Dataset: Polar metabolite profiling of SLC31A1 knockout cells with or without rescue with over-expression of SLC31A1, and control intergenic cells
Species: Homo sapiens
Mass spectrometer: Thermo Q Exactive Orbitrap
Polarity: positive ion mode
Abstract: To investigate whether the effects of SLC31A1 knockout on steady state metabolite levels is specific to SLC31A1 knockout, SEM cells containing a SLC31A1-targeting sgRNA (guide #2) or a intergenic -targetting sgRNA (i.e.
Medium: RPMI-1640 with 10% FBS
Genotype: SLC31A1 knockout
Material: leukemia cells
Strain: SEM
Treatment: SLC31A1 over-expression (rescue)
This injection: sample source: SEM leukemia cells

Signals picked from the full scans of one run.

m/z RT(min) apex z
87.092 0.09 3.4e6 -
144.982 0.19 1.2e7 1
103.087 0.46 7.4e6 -
119.082 0.46 3.6e6 -
112.087 0.56 4.3e7 1
98.071 0.56 3.8e7 1
137.082 0.56 1.5e7 1
101.071 0.56 1.3e7 -
97.076 0.56 1.3e7 -
151.098 0.56 1.1e7 1
140.082 0.56 1.1e7 1
125.082 0.56 9.2e6 1
110.071 0.56 9.0e6 1
154.097 0.56 7.6e6 1
163.098 0.56 6.8e6 1
139.098 0.56 5.5e6 -
193.108 0.56 5.4e6 1
179.093 0.56 5.4e6 1
155.093 0.56 5.4e6 1
149.082 0.56 5.1e6 -
117.066 0.56 4.8e6 -
166.097 0.56 4.6e6 1
181.108 0.56 4.4e6 -
152.082 0.56 4.3e6 1
175.098 0.56 4.3e6 1
115.087 0.56 4.2e6 -
167.093 0.56 4.2e6 -
87.092 0.56 4.2e6 -
169.108 0.56 4.1e6 1
150.103 0.56 4.0e6 -
126.066 0.56 4.0e6 -
165.113 0.56 3.8e6 1
164.093 0.56 3.8e6 -
113.071 0.56 3.8e6 -
168.113 0.56 3.8e6 -
202.109 0.56 3.6e6 -
190.108 0.56 3.6e6 -
220.119 0.56 3.6e6 1
170.092 0.56 3.6e6 -
145.097 0.56 3.4e6 -
